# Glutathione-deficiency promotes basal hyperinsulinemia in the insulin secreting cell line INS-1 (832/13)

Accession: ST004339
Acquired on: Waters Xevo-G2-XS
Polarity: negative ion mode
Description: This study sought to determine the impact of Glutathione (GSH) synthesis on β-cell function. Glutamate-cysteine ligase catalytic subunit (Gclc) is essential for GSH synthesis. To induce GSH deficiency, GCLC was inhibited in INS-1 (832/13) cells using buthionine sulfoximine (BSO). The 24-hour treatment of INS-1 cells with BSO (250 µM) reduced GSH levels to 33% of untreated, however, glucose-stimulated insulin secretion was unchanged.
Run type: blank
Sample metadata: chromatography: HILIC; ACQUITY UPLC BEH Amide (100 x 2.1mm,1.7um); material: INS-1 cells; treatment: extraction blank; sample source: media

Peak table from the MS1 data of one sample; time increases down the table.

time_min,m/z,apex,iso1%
6.31,413.375,1.3e4,-
6.31,397.147,9.3e3,-
6.31,571.240,7.6e3,-
6.31,410.159,7.0e3,-
6.31,570.238,4.3e3,-
6.31,350.138,3.8e3,-
6.31,396.153,3.6e3,-
6.31,570.232,4.0e3,-
6.32,500.204,4.4e4,10
6.32,315.080,1.7e4,-
6.32,386.118,1.1e4,-
6.32,314.095,8.2e3,-
6.32,405.114,5.0e3,-
6.32,218.085,4.6e3,-
6.33,222.098,4.7e4,9
6.33,620.244,1.7e4,14
6.33,525.153,1.2e4,-
6.33,619.243,8.6e3,-
6.33,84.044,4.8e3,-
6.33,132.065,4.4e3,-
6.33,204.087,4.2e3,-
6.33,144.065,3.8e3,-
6.33,288.070,3.7e3,-
6.33,435.123,3.8e4,15
6.33,348.089,1.9e4,18
6.33,526.165,6.9e3,26
6.33,569.179,5.1e3,-
6.33,334.076,4.1e3,-
6.33,844.246,3.8e3,39
6.34,506.159,1.6e4,-
6.34,465.131,5.0e3,-
6.34,345.091,4.0e3,-
6.34,351.066,1.5e4,-
6.34,434.138,1.1e4,-
6.35,443.139,9.6e3,-
6.35,231.023,6.4e3,-
6.35,316.113,2.4e4,18
6.35,335.079,4.1e3,-
6.35,173.957,4.0e3,-
6.36,176.055,4.6e3,-
